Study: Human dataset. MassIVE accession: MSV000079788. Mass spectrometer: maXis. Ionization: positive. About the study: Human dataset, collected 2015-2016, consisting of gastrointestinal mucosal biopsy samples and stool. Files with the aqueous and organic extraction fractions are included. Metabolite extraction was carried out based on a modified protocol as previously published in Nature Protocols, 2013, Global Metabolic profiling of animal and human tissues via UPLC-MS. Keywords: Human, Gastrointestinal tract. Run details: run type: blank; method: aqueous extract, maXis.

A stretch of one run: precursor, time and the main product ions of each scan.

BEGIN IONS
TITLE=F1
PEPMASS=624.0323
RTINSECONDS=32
622.0295 100
540.0048 13
477.9876 5
558.0151 4
393.9691 4
475.9935 3
455.9854 2
415.9720 2
413.9745 2
331.9532 2
624.0320 2
541.0046 2
351.9600 1
457.9810 1
END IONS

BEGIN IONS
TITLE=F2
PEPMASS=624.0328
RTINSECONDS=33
622.0289 100
540.0048 13
477.9877 7
558.0151 4
393.9680 4
331.9530 3
455.9860 3
475.9911 3
624.0310 3
413.9749 2
415.9695 2
541.0058 2
351.9576 2
289.9428 1
END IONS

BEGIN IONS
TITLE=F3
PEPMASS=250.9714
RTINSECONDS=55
115.9587 100
133.9690 27
117.9577 21
99.9852 20
113.9648 18
116.9611 16
180.9903 13
180.1436 12
165.9578 12
179.9142 12
226.9601 11
132.9716 11
209.8742 11
114.9592 10
END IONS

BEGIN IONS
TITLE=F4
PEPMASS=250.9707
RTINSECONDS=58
115.9588 100
133.9677 19
116.9568 17
134.8948 10
90.9740 10
58.0850 9
166.1166 9
114.9665 9
152.9508 9
170.0208 9
194.9583 9
205.9218 9
188.9682 8
144.9644 8
END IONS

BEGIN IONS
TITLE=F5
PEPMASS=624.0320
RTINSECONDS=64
622.0287 100
540.0042 12
558.0140 5
477.9883 5
475.9912 3
455.9856 3
393.9684 3
624.0320 2
413.9748 2
331.9517 2
415.9715 2
541.0058 2
351.9596 1
END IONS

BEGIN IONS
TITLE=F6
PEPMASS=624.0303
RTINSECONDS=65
622.0286 100
540.0042 12
477.9879 5
558.0142 4
393.9691 3
475.9922 2
455.9861 2
624.0303 2
413.9757 2
415.9711 2
541.0068 2
331.9521 2
351.9587 1
289.9423 1
END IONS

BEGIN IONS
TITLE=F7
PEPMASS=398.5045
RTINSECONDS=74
115.9588 100
373.9593 24
113.9631 20
393.9667 19
133.9694 16
329.9521 16
307.9748 14
111.9677 13
125.9874 13
229.9197 12
243.9331 12
295.1950 12
295.9674 12
331.9524 12
END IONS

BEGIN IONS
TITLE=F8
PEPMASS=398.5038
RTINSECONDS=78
115.9582 100
247.9316 26
311.9470 25
373.9586 16
229.9230 16
243.9406 15
376.9805 15
133.9719 13
329.9634 13
333.9523 12
51.0420 12
227.9795 12
219.9005 11
248.9842 11
END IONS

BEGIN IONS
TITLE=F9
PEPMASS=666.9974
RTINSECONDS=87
622.0267 100
623.0294 13
540.0046 13
624.0294 4
455.9887 4
540.0941 3
477.9883 3
622.4753 3
498.0023 3
541.0048 3
602.0237 3
649.0044 2
437.9105 2
623.0938 2
END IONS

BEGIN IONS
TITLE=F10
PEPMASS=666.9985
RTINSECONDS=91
622.0244 100
623.0351 15
540.0056 11
623.0952 5
477.9855 4
475.9886 4
292.9405 3
558.0187 3
348.9557 3
352.9366 3
477.8201 3
479.1071 3
395.7407 3
332.9534 3
END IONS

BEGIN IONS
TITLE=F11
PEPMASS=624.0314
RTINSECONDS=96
622.0284 100
540.0042 11
477.9867 5
558.0154 5
393.9677 3
475.9917 3
455.9853 3
624.0323 3
415.9723 2
541.0078 2
413.9747 2
331.9516 2
351.9581 2
269.9347 1
END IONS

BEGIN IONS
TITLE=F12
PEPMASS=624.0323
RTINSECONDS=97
622.0282 100
540.0046 12
477.9866 6
558.0139 5
393.9693 4
475.9908 3
455.9853 3
413.9763 2
624.0329 2
415.9712 2
541.0048 2
351.9575 2
331.9528 2
289.9415 1
END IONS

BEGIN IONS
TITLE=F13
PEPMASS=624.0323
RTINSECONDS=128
622.0287 100
540.0054 15
477.9886 5
558.0139 5
475.9915 4
455.9852 4
393.9700 3
624.0346 3
541.0110 3
351.9587 3
413.9765 2
415.9706 2
331.9525 2
289.9435 2
END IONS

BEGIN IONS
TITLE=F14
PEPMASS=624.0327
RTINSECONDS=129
622.0283 100
540.0046 15
477.9874 6
558.0147 4
393.9693 4
475.9907 4
415.9715 3
413.9760 3
624.0311 3
455.9874 2
331.9531 2
541.0081 2
351.9599 2
457.9784 1
END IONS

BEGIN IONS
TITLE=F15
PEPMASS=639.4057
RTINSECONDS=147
639.4071 100
303.1346 10
341.2134 9
176.9726 9
237.1254 8
539.2979 8
512.6620 8
125.0590 8
391.2074 8
384.7196 8
428.4623 8
535.6479 8
327.2378 8
559.6597 8
END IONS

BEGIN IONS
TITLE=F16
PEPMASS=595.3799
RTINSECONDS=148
595.3777 100
283.2250 11
355.1820 9
396.8381 9
121.0284 8
227.8721 7
155.0031 7
199.0210 7
342.1909 7
469.6832 7
197.0265 7
167.0844 7
189.0042 7
495.3164 7
END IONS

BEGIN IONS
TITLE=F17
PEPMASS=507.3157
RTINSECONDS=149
507.3160 100
127.0380 10
393.1038 7
313.3247 6
223.0496 6
303.9796 6
492.6547 6
156.0747 6
198.1257 6
381.0974 6
142.0522 5
170.9959 5
284.8007 5
408.8176 5
END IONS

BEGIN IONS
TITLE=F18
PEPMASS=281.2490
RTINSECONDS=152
149.0242 100
109.1005 14
150.0249 14
149.0596 12
95.0819 11
132.9665 10
121.0333 10
234.8894 10
217.8771 9
123.0390 9
143.0841 9
94.0072 8
107.0808 8
207.8856 8
END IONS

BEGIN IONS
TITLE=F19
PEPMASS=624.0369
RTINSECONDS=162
622.0329 100
540.0081 14
477.9928 6
558.0171 5
393.9711 4
415.9749 4
475.9953 3
413.9780 3
455.9908 3
624.0344 3
541.0091 2
331.9546 2
351.9616 2
457.9843 1
END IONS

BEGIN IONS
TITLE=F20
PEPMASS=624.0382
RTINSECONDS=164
622.0352 100
540.0098 15
477.9937 6
558.0207 6
455.9904 4
393.9738 4
475.9983 3
415.9761 3
624.0417 3
413.9796 3
331.9576 2
351.9633 2
541.0121 2
291.9391 1
END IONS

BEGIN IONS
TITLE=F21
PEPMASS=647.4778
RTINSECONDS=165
647.4780 100
530.8741 7
365.1437 7
143.0067 6
490.6775 6
251.1990 6
398.1371 6
494.2683 6
158.0125 6
424.9343 6
443.1972 6
148.0109 6
590.5775 6
563.9714 6
END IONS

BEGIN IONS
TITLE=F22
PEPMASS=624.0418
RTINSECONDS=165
622.0383 100
540.0134 15
477.9969 6
558.0226 4
475.9998 4
455.9947 3
624.0432 3
393.9760 3
413.9817 3
541.0161 3
331.9560 3
415.9781 2
351.9656 2
290.9301 1
END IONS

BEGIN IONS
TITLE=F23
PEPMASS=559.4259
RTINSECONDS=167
559.4261 100
153.1015 6
557.2844 6
266.9591 6
556.8574 6
541.5035 6
151.0716 5
236.9495 5
454.6587 5
110.1032 5
171.0032 5
310.8096 5
337.1856 5
301.2123 5
END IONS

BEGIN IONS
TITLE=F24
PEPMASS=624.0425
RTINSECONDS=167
622.0397 100
540.0145 15
477.9970 6
558.0264 5
476.0005 4
393.9774 4
331.9589 3
624.0428 3
415.9790 3
455.9925 3
541.0183 2
413.9833 2
351.9644 2
289.9460 2
END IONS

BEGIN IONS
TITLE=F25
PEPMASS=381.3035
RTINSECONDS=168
214.2567 100
381.2986 32
165.0184 23
326.1898 19
253.2112 15
269.0959 15
379.2889 15
100.0782 15
149.0897 15
95.0869 15
249.1596 14
149.0630 14
338.3392 14
193.0334 14
END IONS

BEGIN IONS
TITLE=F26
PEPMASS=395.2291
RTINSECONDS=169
170.9984 100
189.0090 98
158.9979 95
174.9938 92
184.9888 89
173.0135 67
185.0129 64
313.1743 60
155.0370 47
199.0056 44
199.0286 41
156.9832 40
209.0865 39
157.0161 37
END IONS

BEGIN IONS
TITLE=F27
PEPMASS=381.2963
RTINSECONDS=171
338.3387 100
214.2529 76
95.0868 70
303.3061 69
111.0815 65
321.3140 64
153.0174 58
163.1462 55
200.9975 52
213.7807 41
279.2758 41
111.1172 40
151.1445 40
204.9994 40
END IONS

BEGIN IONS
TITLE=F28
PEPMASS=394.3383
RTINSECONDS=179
394.3380 100
134.0943 16
322.2418 6
323.2547 5
135.0991 3
300.7875 3
317.1205 3
342.2991 2
152.9704 2
154.0097 2
331.8254 2
349.1894 2
132.9904 2
218.9816 2
END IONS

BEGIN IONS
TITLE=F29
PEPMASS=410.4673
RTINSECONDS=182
410.4673 100
214.2523 15
172.1107 7
137.1340 6
304.1513 6
180.0125 6
170.9859 5
197.0116 5
206.1410 5
212.2476 5
242.2895 5
253.0650 5
371.1846 5
207.1183 5
END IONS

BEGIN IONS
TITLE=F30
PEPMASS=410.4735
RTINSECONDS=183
410.4741 100
142.9386 11
289.1367 10
242.1121 10
214.2552 9
221.8853 9
101.0735 9
240.2753 9
363.2208 9
233.0374 9
175.0068 9
269.9296 9
270.3118 9
215.2526 9
END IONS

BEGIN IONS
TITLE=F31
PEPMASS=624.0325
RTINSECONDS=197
622.0289 100
540.0052 14
477.9881 5
558.0160 5
455.9863 5
393.9691 3
331.9504 3
624.0315 3
475.9929 3
415.9713 3
269.9360 2
351.9604 2
413.9771 2
541.0057 2
END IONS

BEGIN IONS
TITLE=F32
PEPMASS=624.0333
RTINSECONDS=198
622.0287 100
540.0052 15
475.9931 6
477.9906 6
558.0153 4
413.9772 3
415.9709 3
455.9873 3
624.0338 3
331.9525 2
541.0071 2
393.9675 2
351.9572 2
269.9359 1
END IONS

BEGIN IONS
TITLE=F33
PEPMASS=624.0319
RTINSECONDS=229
622.0292 100
540.0061 16
477.9877 6
475.9926 5
558.0162 5
393.9692 4
455.9860 3
331.9526 3
413.9770 2
415.9716 2
624.0328 2
351.9594 2
541.0088 2
269.9371 2
END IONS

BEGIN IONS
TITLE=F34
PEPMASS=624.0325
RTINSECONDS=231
622.0289 100
540.0047 14
477.9877 6
558.0150 4
624.0319 4
455.9856 3
475.9937 3
331.9521 3
393.9703 3
413.9748 2
415.9703 2
351.9607 2
289.9433 2
541.0081 2
END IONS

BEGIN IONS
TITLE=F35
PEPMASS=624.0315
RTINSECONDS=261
622.0284 100
540.0041 12
477.9878 5
558.0145 4
393.9690 4
475.9914 3
455.9856 3
413.9750 2
415.9719 2
624.0312 2
331.9526 2
541.0065 2
351.9582 1
289.9408 1
END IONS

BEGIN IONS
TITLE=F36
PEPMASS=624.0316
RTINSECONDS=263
622.0283 100
540.0045 11
477.9871 5
558.0150 4
393.9698 3
455.9853 3
624.0302 3
475.9929 2
413.9749 2
541.0068 2
415.9716 2
331.9525 2
351.9576 1
289.9421 1
END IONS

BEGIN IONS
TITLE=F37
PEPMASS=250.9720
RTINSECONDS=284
115.9583 100
133.9700 45
215.9104 12
131.9859 12
238.8672 11
156.8848 10
221.1203 10
193.9139 10
205.0134 10
67.0710 10
154.9339 10
140.9011 10
193.9831 10
200.8621 10
END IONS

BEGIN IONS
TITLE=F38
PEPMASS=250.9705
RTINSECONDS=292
115.9597 100
133.9689 29
113.9637 13
203.9339 11
245.8392 10
169.9462 10
156.8848 9
168.9163 8
160.9039 8
101.9640 7
117.9573 7
204.8655 7
224.9290 7
205.8825 7
END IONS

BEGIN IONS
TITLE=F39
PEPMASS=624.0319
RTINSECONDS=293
622.0283 100
540.0043 12
477.9876 5
558.0134 4
393.9692 3
455.9874 3
475.9901 3
413.9760 2
541.0055 2
415.9702 2
624.0327 2
331.9519 2
351.9584 2
289.9408 1
END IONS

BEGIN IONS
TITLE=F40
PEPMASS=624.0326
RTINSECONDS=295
622.0282 100
540.0042 12
477.9873 5
558.0140 4
393.9686 4
475.9912 3
455.9852 3
331.9523 2
624.0301 2
415.9716 2
413.9753 2
351.9583 2
541.0056 2
457.9807 1
END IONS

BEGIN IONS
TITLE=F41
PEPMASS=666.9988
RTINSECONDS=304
622.0272 100
623.0304 14
540.0014 10
477.9826 4
624.0325 3
558.0182 3
455.9809 3
602.0214 2
393.9712 2
495.9910 2
539.0671 2
413.9749 2
623.1249 1
415.9884 1
END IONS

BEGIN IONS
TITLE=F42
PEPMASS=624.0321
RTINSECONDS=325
622.0285 100
540.0041 12
477.9884 6
558.0141 4
393.9694 3
475.9920 3
455.9857 2
624.0313 2
413.9752 2
331.9535 2
415.9702 2
541.0081 2
289.9402 2
269.9357 1
END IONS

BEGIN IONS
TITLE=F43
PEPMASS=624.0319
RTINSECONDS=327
622.0290 100
540.0048 12
477.9866 6
558.0154 4
475.9923 3
393.9683 3
455.9848 3
413.9752 3
624.0320 2
415.9702 2
331.9521 2
541.0063 2
351.9585 1
269.9372 1
END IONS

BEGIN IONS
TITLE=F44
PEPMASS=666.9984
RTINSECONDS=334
622.0266 100
623.0318 14
540.0044 12
558.0112 6
622.1520 6
478.0098 5
540.9993 4
176.9806 3
602.0180 3
240.0208 3
351.9580 3
174.9344 3
541.0353 3
477.9780 3
END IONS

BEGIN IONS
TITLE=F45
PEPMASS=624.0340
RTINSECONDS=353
622.0293 100
540.0049 13
477.9873 5
558.0145 4
393.9695 4
475.9924 4
455.9859 3
624.0324 3
331.9531 3
413.9744 2
415.9710 2
351.9586 2
541.0052 1
289.9414 1
END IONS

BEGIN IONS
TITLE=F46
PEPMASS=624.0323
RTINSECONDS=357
622.0288 100
540.0040 13
477.9878 7
558.0160 4
393.9694 4
475.9914 4
455.9866 3
624.0334 3
415.9703 3
413.9756 3
331.9529 2
541.0049 2
289.9413 2
351.9577 2
END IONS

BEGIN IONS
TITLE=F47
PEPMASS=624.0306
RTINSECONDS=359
622.0289 100
540.0043 15
477.9873 5
558.0164 4
393.9697 4
475.9909 4
455.9848 3
413.9759 3
624.0327 2
331.9518 2
541.0077 2
415.9701 2
351.9592 2
289.9410 1
END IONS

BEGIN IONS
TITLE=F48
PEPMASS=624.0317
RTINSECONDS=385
622.0287 100
540.0046 14
477.9887 6
558.0153 5
393.9675 4
475.9924 4
455.9849 4
331.9547 3
413.9748 3
541.0049 3
624.0324 3
415.9724 2
373.9615 2
289.9416 2
END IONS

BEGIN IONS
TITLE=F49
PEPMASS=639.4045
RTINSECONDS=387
639.4071 100
173.0076 14
263.1002 12
304.7952 12
201.9655 11
200.9301 11
517.9290 11
539.1281 11
431.7447 10
162.9049 9
315.1648 9
535.9940 9
336.1292 9
396.0433 9
END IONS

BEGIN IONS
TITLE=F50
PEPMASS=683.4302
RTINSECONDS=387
683.4344 100
411.2629 21
260.8448 17
400.7370 17
310.8286 15
415.8795 15
341.2839 14
272.9672 13
620.7055 13
467.0728 12
489.0331 12
539.0173 12
347.1663 11
412.7962 11
END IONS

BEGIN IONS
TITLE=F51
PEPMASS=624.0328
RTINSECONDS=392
622.0287 100
540.0045 13
477.9886 5
475.9939 4
558.0165 4
455.9844 3
393.9683 3
624.0359 3
331.9524 2
413.9776 2
415.9713 2
541.0062 2
351.9594 1
289.9408 1
END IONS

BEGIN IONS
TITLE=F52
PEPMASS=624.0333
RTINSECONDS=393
622.0290 100
540.0054 14
477.9885 6
558.0146 4
393.9686 4
455.9867 4
475.9933 3
541.0074 2
331.9515 2
624.0308 2
413.9772 2
415.9721 2
351.9611 1
457.9834 1
END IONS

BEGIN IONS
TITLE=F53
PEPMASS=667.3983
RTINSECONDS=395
622.0292 100
667.4041 20
623.0302 18
225.0425 9
115.0872 9
224.9053 8
184.0783 8
462.7605 8
341.2065 7
271.1472 7
304.7012 7
346.7846 7
496.0870 7
619.4477 7
END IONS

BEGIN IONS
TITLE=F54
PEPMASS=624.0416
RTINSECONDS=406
622.0385 100
540.0136 15
477.9971 7
558.0246 3
476.0003 3
624.0428 3
413.9845 3
455.9938 3
393.9767 2
541.0146 2
331.9573 2
415.9771 2
289.9471 2
353.9611 1
END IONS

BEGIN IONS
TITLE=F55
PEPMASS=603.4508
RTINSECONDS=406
603.4517 100
484.6681 9
466.6638 9
296.9198 9
282.9335 8
479.6571 8
294.9076 8
432.9793 8
447.1109 8
304.0094 7
333.2508 7
601.4728 7
312.1248 7
600.8636 7
END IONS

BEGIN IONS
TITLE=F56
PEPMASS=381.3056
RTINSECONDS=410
338.3439 100
214.2579 74
381.3096 58
153.1320 56
114.0971 48
155.0047 46
109.1070 45
195.1805 41
271.1442 41
257.0828 39
278.0650 39
177.1656 36
196.9759 36
308.8312 36
END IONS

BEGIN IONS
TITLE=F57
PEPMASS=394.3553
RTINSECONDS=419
394.3545 100
134.0995 21
135.1024 11
323.2647 11
212.1529 4
261.0085 4
381.2868 4
196.1343 4
156.9943 4
155.0139 3
189.0365 3
272.1566 3
127.8251 3
295.2343 3
END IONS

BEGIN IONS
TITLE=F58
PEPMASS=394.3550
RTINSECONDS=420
394.3561 100
134.0996 19
135.0992 3
323.2695 3
322.2589 3
189.0141 2
281.2164 2
197.1406 2
333.2100 2
107.0488 2
187.0331 1
287.9905 1
175.0061 1
252.2292 1
END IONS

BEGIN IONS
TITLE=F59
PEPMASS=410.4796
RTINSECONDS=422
410.4778 100
214.2569 20
240.2729 12
271.1796 11
249.2605 11
391.3898 10
172.0349 10
372.2034 10
340.0880 10
145.0641 9
217.0475 9
243.0882 9
163.0735 9
219.0906 9
END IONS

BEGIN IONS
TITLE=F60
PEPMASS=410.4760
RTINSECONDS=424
410.4750 100
137.1322 12
197.0632 11
345.8281 11
369.0967 10
327.1887 10
116.9754 10
240.2728 10
257.9095 10
181.0259 10
188.1040 10
161.0048 9
282.7891 9
174.9740 9
END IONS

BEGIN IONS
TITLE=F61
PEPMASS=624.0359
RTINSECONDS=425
622.0312 100
540.0068 14
477.9920 5
558.0172 5
475.9942 3
393.9722 3
455.9874 3
331.9554 3
624.0345 3
413.9765 2
289.9439 2
415.9709 2
541.0118 2
351.9588 2
END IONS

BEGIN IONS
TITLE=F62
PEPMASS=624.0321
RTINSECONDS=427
622.0287 100
540.0041 14
477.9884 5
558.0148 4
393.9695 3
624.0331 3
455.9861 3
475.9925 3
415.9706 2
413.9766 2
541.0071 2
331.9516 1
457.9808 1
559.0127 1
END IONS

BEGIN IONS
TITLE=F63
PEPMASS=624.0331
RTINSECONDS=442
622.0289 100
540.0049 14
477.9896 8
558.0135 5
393.9701 4
475.9922 4
455.9870 4
624.0311 3
413.9782 3
541.0029 3
289.9421 2
415.9730 2
373.9611 2
331.9542 2
END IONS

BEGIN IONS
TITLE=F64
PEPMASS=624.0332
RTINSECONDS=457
622.0290 100
540.0052 11
558.0170 5
477.9890 5
393.9704 4
475.9898 3
455.9850 3
624.0312 3
331.9535 2
413.9762 2
351.9604 2
541.0092 2
415.9723 2
457.9810 1
END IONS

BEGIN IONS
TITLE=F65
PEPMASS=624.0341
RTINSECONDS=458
622.0295 100
540.0046 13
477.9879 6
558.0135 4
393.9687 4
455.9881 4
475.9905 4
415.9731 2
413.9755 2
624.0312 2
331.9529 2
541.0085 2
457.9821 2
289.9421 2
END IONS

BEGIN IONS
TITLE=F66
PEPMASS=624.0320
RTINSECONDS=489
622.0286 100
540.0043 13
477.9881 5
558.0148 4
475.9926 3
393.9691 3
455.9851 2
624.0316 2
413.9762 2
415.9719 2
331.9524 2
541.0055 2
351.9594 1
289.9416 1
END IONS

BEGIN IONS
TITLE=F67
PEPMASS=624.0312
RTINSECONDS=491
622.0287 100
540.0042 13
477.9878 5
558.0150 4
393.9692 4
475.9922 3
455.9850 3
331.9520 3
624.0311 3
413.9764 2
415.9716 2
541.0052 2
351.9586 2
289.9433 1
END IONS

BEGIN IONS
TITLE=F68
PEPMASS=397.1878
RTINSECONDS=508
115.9592 100
127.9862 27
373.9640 27
393.9701 25
113.9613 24
295.9808 24
141.9561 23
337.0003 22
331.2122 22
185.9547 21
220.8637 21
238.8687 20
339.2156 20
269.9273 18
END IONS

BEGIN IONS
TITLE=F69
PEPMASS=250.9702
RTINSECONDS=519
115.9588 100
133.9691 54
113.9626 17
163.9797 12
131.0877 12
152.9459 12
167.9172 12
190.9414 11
214.8370 11
128.9503 10
149.9031 10
243.8954 10
208.9492 10
130.9989 9
END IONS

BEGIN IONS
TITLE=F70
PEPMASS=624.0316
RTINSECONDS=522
622.0291 100
540.0043 12
477.9872 5
558.0152 4
393.9695 3
475.9918 2
624.0319 2
455.9849 2
413.9760 2
351.9586 1
289.9413 1
415.9712 1
541.0071 1
331.9528 1
END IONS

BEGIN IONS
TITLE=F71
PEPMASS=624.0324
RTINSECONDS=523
622.0286 100
540.0037 12
477.9879 5
558.0140 4
393.9692 4
475.9919 3
455.9845 3
624.0306 2
413.9750 2
415.9698 2
541.0050 2
331.9526 1
351.9581 1
289.9420 1
END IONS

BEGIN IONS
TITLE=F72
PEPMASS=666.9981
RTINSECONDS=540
622.0264 100
623.0300 18
540.0020 10
558.0210 4
475.9910 2
478.9930 2
624.0370 2
477.9838 2
455.9741 2
415.9701 2
541.0127 2
353.9506 2
351.9540 1
413.9630 1
END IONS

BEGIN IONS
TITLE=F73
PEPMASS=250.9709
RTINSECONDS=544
115.9589 100
133.9693 26
208.9487 13
99.9885 9
152.9240 8
117.9575 8
226.9520 8
155.8806 8
158.9056 7
208.8855 7
193.9140 7
205.0136 7
229.9957 7
227.8482 7
END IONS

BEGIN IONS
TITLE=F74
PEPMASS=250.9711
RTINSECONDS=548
115.9586 100
133.9715 36
188.9633 17
203.8794 12
134.9899 12
208.9336 11
141.9933 11
188.9059 11
205.8312 11
115.8604 11
118.9425 11
204.0015 11
117.0122 10
159.9446 10
END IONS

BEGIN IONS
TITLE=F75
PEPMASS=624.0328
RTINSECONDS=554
622.0290 100
540.0045 14
477.9878 5
558.0143 4
475.9908 3
393.9689 3
455.9847 3
413.9757 2
624.0325 2
415.9706 2
351.9591 2
331.9527 2
541.0060 1
END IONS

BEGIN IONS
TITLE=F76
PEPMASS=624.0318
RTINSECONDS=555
622.0288 100
540.0048 11
477.9878 6
558.0159 4
393.9693 3
475.9916 3
455.9853 3
624.0305 2
413.9742 2
541.0074 2
415.9711 2
331.9522 2
351.9575 1
END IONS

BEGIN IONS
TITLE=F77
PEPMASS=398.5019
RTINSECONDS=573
115.9583 100
373.9560 39
243.9345 24
113.9620 21
133.9709 20
349.9679 20
254.9252 19
375.9611 19
204.9754 18
117.9549 18
307.9798 16
247.9319 15
393.9772 15
188.9734 15
END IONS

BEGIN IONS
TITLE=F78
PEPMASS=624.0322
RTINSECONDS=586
622.0289 100
540.0046 13
477.9883 6
558.0154 5
393.9687 5
455.9860 3
475.9913 3
413.9752 3
624.0326 3
415.9716 3
331.9531 2
541.0072 2
351.9576 2
289.9407 2
END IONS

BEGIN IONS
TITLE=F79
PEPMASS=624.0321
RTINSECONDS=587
622.0291 100
540.0047 14
477.9879 6
393.9690 4
558.0148 4
475.9920 3
455.9866 3
624.0320 3
413.9763 2
415.9718 2
331.9522 2
541.0073 2
351.9606 1
289.9413 1
END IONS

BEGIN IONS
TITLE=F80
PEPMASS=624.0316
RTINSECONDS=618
622.0284 100
540.0043 12
477.9880 6
558.0161 5
475.9912 4
455.9864 3
541.0045 3
624.0332 3
415.9699 3
393.9681 3
413.9745 3
289.9409 2
331.9536 2
351.9607 2
END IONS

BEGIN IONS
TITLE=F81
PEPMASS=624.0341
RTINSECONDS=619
622.0288 100
540.0059 14
477.9882 7
558.0141 5
393.9706 4
624.0321 3
475.9919 3
455.9865 3
413.9750 2
415.9699 2
351.9588 2
331.9551 2
541.0081 2
373.9621 1
END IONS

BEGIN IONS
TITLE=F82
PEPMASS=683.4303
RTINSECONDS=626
683.4333 100
135.1194 11
319.1435 11
207.0108 11
323.2440 11
352.2885 11
224.0535 10
486.9555 10
680.4471 10
387.1138 10
622.0378 10
447.0821 10
211.0689 9
544.6619 9
END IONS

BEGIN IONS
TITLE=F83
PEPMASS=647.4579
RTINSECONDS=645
647.4567 100
388.2048 16
474.1472 16
644.0073 15
366.2887 14
177.1107 13
372.7195 13
391.0456 13
367.1147 13
243.9295 13
329.1710 13
334.8612 13
338.1577 13
240.8964 12
END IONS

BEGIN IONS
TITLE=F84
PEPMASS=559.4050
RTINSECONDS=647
559.4033 100
405.0901 10
279.1907 9
346.9964 9
324.1642 9
369.2368 8
179.9701 8
303.0529 8
301.1983 8
448.0618 8
211.1053 8
253.1344 8
198.8968 8
256.8897 8
END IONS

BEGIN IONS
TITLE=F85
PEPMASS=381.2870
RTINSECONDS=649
381.2884 100
214.2470 86
338.3406 53
121.0957 42
294.1315 39
297.2044 38
181.0216 36
104.1329 35
242.2750 34
136.9990 34
175.1435 34
111.1146 33
139.0072 33
189.1559 33
END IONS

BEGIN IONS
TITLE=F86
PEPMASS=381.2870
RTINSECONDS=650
381.2855 100
214.2461 87
179.0370 69
327.1854 68
215.2505 56
218.0810 56
335.1411 55
118.9765 54
249.1074 52
240.0828 51
289.1072 49
230.0534 48
156.9707 48
186.2172 47
END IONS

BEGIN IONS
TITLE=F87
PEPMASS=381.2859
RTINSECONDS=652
317.1569 100
303.2937 92
338.3304 82
109.0973 80
56.0818 78
199.0189 78
149.1260 72
321.3052 70
139.1077 69
100.0710 66
219.2110 66
189.1089 65
196.0964 65
128.1041 64
END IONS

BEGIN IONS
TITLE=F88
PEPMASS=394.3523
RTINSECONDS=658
394.3543 100
134.0975 27
199.0331 17
349.2345 13
206.0603 12
217.1576 12
169.9933 11
156.9798 11
132.9905 10
216.0927 10
227.1208 10
184.8982 10
350.3090 10
195.0692 9
END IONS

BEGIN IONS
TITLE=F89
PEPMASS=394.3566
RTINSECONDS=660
394.3572 100
134.1007 17
323.2694 7
135.1060 5
185.0192 5
106.0826 3
123.9891 3
133.9865 3
322.2608 3
324.2680 3
292.1217 3
265.8197 3
119.0891 3
167.0431 3
END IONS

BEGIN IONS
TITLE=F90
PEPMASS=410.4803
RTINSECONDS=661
410.4822 100
159.0057 8
103.0863 8
271.1783 8
365.7568 8
212.2582 8
331.1827 8
149.1348 8
261.1929 8
172.1300 7
242.2881 7
111.1184 7
304.1590 7
170.9974 7
END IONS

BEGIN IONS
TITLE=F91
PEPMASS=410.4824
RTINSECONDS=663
410.4837 100
325.1546 11
261.9742 10
140.9986 9
302.8258 9
312.0412 9
242.2895 9
309.1474 9
205.1367 9
311.1216 9
215.2625 8
121.1023 8
347.1730 8
264.2766 8
END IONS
